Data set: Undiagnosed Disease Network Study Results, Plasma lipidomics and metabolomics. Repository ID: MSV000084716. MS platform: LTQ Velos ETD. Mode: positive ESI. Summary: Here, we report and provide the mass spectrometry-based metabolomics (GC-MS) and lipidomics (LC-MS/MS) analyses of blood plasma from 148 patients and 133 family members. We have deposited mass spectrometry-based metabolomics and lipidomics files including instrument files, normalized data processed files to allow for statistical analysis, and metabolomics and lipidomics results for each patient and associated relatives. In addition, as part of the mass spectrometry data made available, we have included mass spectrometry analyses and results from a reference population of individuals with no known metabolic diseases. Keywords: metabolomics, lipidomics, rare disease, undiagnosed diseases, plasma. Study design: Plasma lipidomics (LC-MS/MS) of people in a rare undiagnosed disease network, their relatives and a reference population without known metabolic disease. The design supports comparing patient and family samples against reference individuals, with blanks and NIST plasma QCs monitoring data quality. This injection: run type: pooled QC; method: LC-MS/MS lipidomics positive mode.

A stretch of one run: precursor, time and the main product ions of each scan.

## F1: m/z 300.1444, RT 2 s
101.020 3
106.015 11
109.064 4
129.103 6
129.991 2
168.015 9
170.141 3
173.908 4
201.161 2
254.268 19
256.198 10
268.257 16
272.134 17
277.698 3
283.353 100

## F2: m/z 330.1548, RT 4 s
124.132 2
144.929 10
164.942 4
165.993 2
186.067 51
196.098 4
207.019 100
213.121 3
258.110 10
272.172 7
288.201 3
302.899 4
312.215 15
313.084 30
320.802 2
330.158 61

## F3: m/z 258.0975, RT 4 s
84.086 12
98.989 37
104.075 9
115.022 6
138.126 14
147.025 23
151.130 10
182.070 23
183.123 15
184.021 7
194.097 10
198.155 9
212.189 7
217.068 13
223.256 9
226.235 8
240.127 51
241.098 100

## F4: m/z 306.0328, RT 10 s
120.982 13
138.993 34
148.988 9
226.886 5
247.979 2
265.991 8
275.986 2
288.022 1
306.033 100

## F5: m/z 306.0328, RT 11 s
138.963 6
158.977 11
169.072 8
220.918 16
222.074 9
227.168 6
247.225 17
247.895 7
261.293 8
262.152 7
263.977 10
270.015 33
271.068 14
273.166 7
276.766 7
278.914 23
288.105 75
289.070 100

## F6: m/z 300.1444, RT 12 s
142.004 25
149.137 22
153.068 28
168.016 48
175.924 27
180.995 24
185.199 31
200.055 14
206.094 27
208.046 26
212.189 17
234.003 31
240.927 29
257.279 61
259.043 26
270.129 15
282.263 100
283.101 100

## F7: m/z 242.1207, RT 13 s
112.105 10
123.012 7
165.128 13
168.874 17
181.988 45
183.132 17
184.055 32
195.142 14
196.146 26
199.948 23
200.855 29
204.961 9
206.240 22
214.138 11
215.020 16
222.920 34
224.045 100
224.970 40

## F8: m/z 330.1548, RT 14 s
73.103 3
145.062 13
146.068 4
165.020 5
169.059 3
185.978 45
187.037 5
207.069 100
229.111 3
241.025 3
245.021 4
258.051 7
270.229 3
272.186 9
289.219 4
295.268 3
312.301 18
313.122 25

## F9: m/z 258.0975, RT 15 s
71.074 10
99.013 40
107.106 8
122.021 8
155.059 8
158.137 7
159.984 12
167.932 19
181.923 9
185.980 9
199.107 8
202.126 8
216.092 10
216.938 16
223.058 19
230.176 9
240.088 67
241.089 100

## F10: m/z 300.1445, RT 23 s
93.116 9
107.062 9
108.949 9
169.164 8
183.127 10
199.173 11
207.084 8
213.202 10
215.963 7
240.154 7
241.027 14
242.187 14
252.194 14
265.164 12
272.195 11
272.939 13
282.180 53
283.127 100

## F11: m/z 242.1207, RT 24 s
88.092 14
109.095 13
114.113 4
126.051 7
140.103 4
150.166 7
154.182 7
155.946 14
167.119 12
168.950 16
177.021 10
182.095 29
200.201 7
201.104 59
207.157 7
213.264 9
224.248 100
226.007 15

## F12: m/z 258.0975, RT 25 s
98.935 30
105.932 8
128.071 9
151.096 11
178.938 4
182.041 9
184.206 12
185.943 34
199.081 11
212.200 10
213.072 20
215.045 5
217.192 7
230.926 9
238.139 6
239.189 15
240.164 89
241.034 100

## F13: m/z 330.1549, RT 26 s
73.101 6
144.925 8
146.137 3
186.047 37
187.082 3
207.087 100
223.942 3
244.980 7
253.257 4
254.116 3
258.148 2
269.700 4
272.122 6
273.164 2
302.717 3
311.325 3
312.209 7
313.176 20

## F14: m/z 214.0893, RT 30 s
100.094 10
139.182 3
140.093 5
152.037 6
158.134 18
161.195 18
168.004 13
169.199 7
172.189 41
178.066 4
179.191 16
186.239 25
194.191 4
195.984 21
197.075 100
199.254 25

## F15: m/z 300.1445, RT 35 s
101.017 6
134.086 6
139.162 5
152.984 4
156.198 8
168.109 8
173.188 5
212.100 7
212.960 6
214.822 15
225.096 4
231.764 12
241.081 9
258.266 5
268.160 11
272.306 4
282.184 84
283.165 100

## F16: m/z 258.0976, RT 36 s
99.006 26
103.016 5
112.111 9
149.860 3
167.931 7
169.147 4
186.042 44
187.157 6
194.862 6
197.014 2
198.029 17
199.130 3
217.027 11
222.234 4
223.121 21
240.086 81
241.139 100
243.033 3

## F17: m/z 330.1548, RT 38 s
124.146 3
145.130 9
186.029 30
187.109 3
207.071 100
213.271 6
245.273 4
253.133 3
255.278 4
258.213 5
268.270 3
269.710 5
272.290 5
289.984 4
300.676 5
311.350 11
312.252 15
313.174 14

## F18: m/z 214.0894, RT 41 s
113.052 5
123.097 6
126.054 15
128.922 7
142.133 16
154.129 40
155.029 8
158.004 21
168.063 7
172.174 24
172.975 10
177.891 6
178.936 18
196.089 45
197.105 100
199.049 5

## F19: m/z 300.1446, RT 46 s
99.008 8
155.092 7
161.088 11
165.095 14
168.102 27
184.183 10
194.180 6
212.090 9
227.073 8
229.841 13
233.276 8
240.059 7
254.185 10
268.227 9
272.198 6
282.162 100
283.130 79
284.033 9

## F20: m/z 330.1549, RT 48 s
145.050 11
165.096 3
185.954 31
187.023 3
206.031 3
207.098 100
228.969 5
245.114 3
253.094 6
258.104 5
269.244 6
272.224 9
288.114 5
302.115 5
302.867 4
311.113 4
312.118 21
313.177 14

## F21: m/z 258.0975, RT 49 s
98.913 17
130.968 7
151.959 5
168.032 10
173.017 7
180.061 11
186.000 13
198.099 7
199.072 5
202.044 5
212.213 12
213.239 10
216.077 11
216.841 9
222.154 8
240.015 82
241.145 100
241.936 13

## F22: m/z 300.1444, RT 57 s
93.104 11
127.107 19
162.920 9
164.956 19
167.985 26
193.191 30
201.950 13
206.187 9
212.199 9
216.098 10
242.180 10
256.186 20
259.865 10
264.085 9
265.195 11
268.310 15
282.040 100
283.098 95

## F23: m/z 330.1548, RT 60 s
124.141 6
144.986 4
165.133 5
185.979 26
187.032 5
188.127 3
207.107 100
244.775 9
256.174 3
258.014 7
271.180 5
272.051 9
295.143 4
303.003 5
311.324 8
312.207 10
313.177 23
330.155 47

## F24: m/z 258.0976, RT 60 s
83.095 5
99.026 17
111.043 6
142.943 6
150.071 5
169.116 9
185.078 13
186.134 13
214.241 6
216.062 26
216.943 5
222.077 6
225.097 4
226.865 14
229.222 4
230.130 16
240.090 58
241.120 100

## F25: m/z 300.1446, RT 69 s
112.061 9
159.117 15
167.995 19
177.222 10
195.118 12
200.195 9
202.928 7
223.099 16
226.156 6
227.205 9
237.213 7
240.161 12
240.961 8
254.245 10
258.126 10
262.824 11
282.252 85
283.132 100

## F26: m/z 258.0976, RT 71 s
99.035 52
106.060 24
128.092 13
151.104 11
158.122 7
168.174 4
198.175 11
199.172 24
200.062 5
213.136 15
216.940 7
222.108 7
223.229 8
226.120 4
228.110 6
239.091 11
240.146 64
241.125 100

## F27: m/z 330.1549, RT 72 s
145.073 6
165.210 2
185.965 38
187.128 5
207.073 100
224.966 3
235.071 4
244.971 3
253.053 3
258.059 12
271.119 10
272.151 18
284.288 6
287.121 5
294.825 5
311.184 8
312.247 10
313.160 18

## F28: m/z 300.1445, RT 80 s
71.996 8
98.071 7
124.923 6
145.989 17
166.089 6
170.163 7
195.175 7
212.177 7
236.188 21
241.021 15
243.151 12
244.272 8
258.032 17
264.163 11
269.100 13
282.180 68
283.204 100
290.761 8

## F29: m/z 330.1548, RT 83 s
111.125 4
145.130 5
165.155 4
186.134 29
207.081 100
209.185 3
240.899 4
254.023 5
268.067 2
269.177 3
270.129 3
271.158 2
272.117 14
284.237 2
302.729 3
311.348 2
312.207 17
313.155 19

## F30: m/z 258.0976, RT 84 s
112.149 4
155.113 3
160.090 5
165.189 12
180.100 4
186.004 5
197.003 3
198.224 4
202.107 3
212.263 14
215.200 3
216.819 25
222.199 8
223.148 12
229.202 9
230.161 4
240.127 100
241.219 68

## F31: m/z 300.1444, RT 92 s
106.087 17
114.083 11
123.872 14
134.941 9
151.961 16
155.099 11
166.178 11
168.104 27
176.943 11
200.206 11
215.102 9
240.042 10
243.127 10
258.089 30
259.077 21
272.239 19
281.349 17
283.281 100

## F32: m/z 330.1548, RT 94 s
107.044 2
145.038 8
165.023 3
166.064 2
186.104 30
187.107 6
207.124 100
211.144 3
213.153 2
219.005 3
256.123 3
258.252 3
272.179 11
288.161 4
295.126 9
302.861 4
312.076 5
313.167 19

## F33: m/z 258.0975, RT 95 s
98.927 60
126.156 17
159.935 4
169.162 6
175.167 9
178.925 8
186.047 14
198.119 17
205.256 4
212.193 4
215.058 10
216.064 14
217.032 35
223.232 13
226.139 9
239.138 9
240.262 71
241.166 100

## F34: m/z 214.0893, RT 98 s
83.918 16
99.019 23
109.125 9
111.073 6
116.076 10
122.012 5
128.103 16
136.079 13
154.028 17
157.132 22
158.066 28
161.191 9
167.139 6
167.988 14
171.975 25
179.114 64
196.234 100
197.149 90

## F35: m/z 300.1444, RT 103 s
113.145 7
123.034 8
168.126 27
190.109 5
205.150 7
213.868 8
223.127 14
227.106 8
238.213 6
240.140 22
241.187 28
244.118 13
254.099 5
255.219 14
255.928 9
258.934 6
282.082 88
283.197 100

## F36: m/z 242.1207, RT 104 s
81.082 3
114.149 4
127.076 2
128.132 2
130.110 3
150.993 2
162.186 5
182.153 33
194.057 10
196.106 2
198.200 8
200.195 22
200.858 14
215.183 2
223.117 3
224.104 100
225.073 40

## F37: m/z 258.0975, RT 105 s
85.117 5
98.993 38
106.067 10
128.131 12
141.008 6
169.051 13
180.025 9
181.007 9
183.028 5
184.206 13
185.958 26
198.938 12
213.062 8
216.841 12
223.190 8
239.239 16
240.199 70
241.108 100

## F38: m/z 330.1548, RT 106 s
145.038 5
166.148 3
169.039 4
186.080 16
207.205 100
242.179 4
253.293 5
255.258 4
258.146 3
259.098 6
272.268 10
284.308 3
289.137 7
294.291 5
295.280 7
311.248 3
312.190 14
313.244 20

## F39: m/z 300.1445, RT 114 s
97.928 8
114.032 10
122.087 6
137.061 9
183.119 7
202.153 7
212.124 19
225.233 16
237.127 8
241.088 9
254.112 10
255.102 8
258.124 15
263.945 9
266.140 5
268.203 8
282.168 56
283.077 100

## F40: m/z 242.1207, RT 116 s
100.119 9
105.973 17
107.011 6
108.983 21
138.129 8
139.130 5
142.066 17
158.133 5
172.138 8
181.956 34
186.122 10
197.081 11
200.125 11
212.080 8
223.241 14
224.120 100
225.252 50
233.247 5

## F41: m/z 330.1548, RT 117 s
123.087 3
145.068 4
185.998 28
186.945 3
207.040 100
217.164 3
244.948 6
254.013 4
266.987 7
270.119 3
271.212 4
272.080 5
302.944 7
311.320 9
312.170 8
313.160 9
320.712 4
330.150 30

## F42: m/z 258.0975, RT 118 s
98.912 39
111.062 4
112.891 7
123.110 11
131.138 10
164.922 7
166.170 7
184.082 4
212.136 10
214.032 5
214.833 8
216.131 10
217.122 15
223.059 8
239.075 12
240.036 56
241.050 100
246.992 4

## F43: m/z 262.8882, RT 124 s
105.075 3
123.046 11
139.000 3
163.126 4
165.037 34
167.064 3
173.193 5
176.068 4
179.114 3
190.897 3
202.119 3
203.162 10
205.136 4
222.133 5
227.138 4
233.282 4
244.949 100
245.877 6

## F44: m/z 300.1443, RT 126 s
87.000 6
168.076 4
179.142 10
180.878 4
197.916 10
212.114 6
222.243 11
223.127 4
226.200 9
237.201 4
240.964 9
254.197 7
257.212 4
258.130 6
267.956 6
272.122 12
282.167 100
283.227 72

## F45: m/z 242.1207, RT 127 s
142.022 11
150.011 11
154.063 13
167.033 10
167.930 6
172.199 15
174.099 6
178.034 8
181.970 43
183.217 11
196.108 22
200.031 16
200.880 10
206.132 13
210.046 6
214.068 7
224.113 100
225.133 35

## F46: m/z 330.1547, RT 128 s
144.856 3
168.972 3
186.014 29
187.107 7
207.110 100
210.157 4
228.079 4
258.213 6
267.248 4
268.257 3
272.231 7
285.357 3
286.111 5
295.242 5
298.358 3
311.329 5
312.153 15
313.261 22

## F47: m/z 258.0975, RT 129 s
99.025 37
106.102 5
114.991 10
134.147 5
137.000 5
147.080 6
159.041 11
179.148 5
186.131 12
199.063 5
212.132 8
213.199 9
215.251 4
216.162 5
226.158 8
230.113 10
240.253 51
241.181 100

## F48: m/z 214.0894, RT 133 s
109.963 5
116.089 8
126.033 12
128.143 4
131.094 4
132.018 3
154.180 12
157.125 13
158.137 11
168.038 15
172.114 13
178.194 4
179.125 10
182.082 15
185.119 11
186.235 20
196.171 100
197.178 33

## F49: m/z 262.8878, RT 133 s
142.939 11
164.921 35
165.032 1
181.026 2
199.002 1
199.037 14
244.897 2
244.997 11
262.888 100

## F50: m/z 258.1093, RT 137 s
104.107 86
125.000 3
184.074 6
258.112 100

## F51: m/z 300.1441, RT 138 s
135.000 5
168.015 8
219.995 7
237.036 23
242.194 6
246.143 7
254.115 9
255.091 31
256.310 6
257.193 11
258.112 7
268.287 9
269.001 13
271.012 17
272.170 9
282.235 61
283.119 100
300.144 65

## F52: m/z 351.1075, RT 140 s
155.050 9
158.835 11
171.120 63
187.991 12
210.175 45
211.061 65
218.193 25
219.149 18
231.275 13
239.178 12
293.075 37
303.176 15
305.239 21
319.198 27
323.346 9
332.295 36
333.174 100
336.127 9

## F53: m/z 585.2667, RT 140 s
282.019 2
284.999 15
287.036 4
297.032 23
298.039 24
299.043 40
300.041 3
301.057 5
566.149 4
567.191 9
568.126 100

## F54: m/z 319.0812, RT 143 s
110.065 10
155.060 7
162.213 6
177.893 6
188.070 33
240.730 5
256.097 93
259.106 10
273.124 8
274.108 7
283.105 7
284.092 34
301.117 12
301.725 6
302.102 100

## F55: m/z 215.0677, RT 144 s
71.042 6
83.048 16
96.971 9
101.082 23
119.002 100
136.970 4
165.081 10
182.985 4
184.977 2
196.984 5

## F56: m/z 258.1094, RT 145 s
104.107 100
125.000 5
184.073 9
258.113 59

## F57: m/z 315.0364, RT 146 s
187.176 4
254.198 8
255.194 5
256.132 2
269.231 2
283.035 33
284.095 2
287.136 59
297.137 100
298.169 3
300.228 2

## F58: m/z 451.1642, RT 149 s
331.072 5
387.081 54
393.967 3
395.009 100
433.036 47

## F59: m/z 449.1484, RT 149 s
260.992 6
337.024 35
393.086 100
449.144 14

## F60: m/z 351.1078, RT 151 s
97.110 21
131.114 15
143.168 19
164.095 18
171.092 73
172.136 100
181.127 20
209.965 20
218.040 51
219.118 59
238.239 23
269.268 15
291.028 37
293.200 55
308.233 17
319.116 25
333.282 73
334.026 24
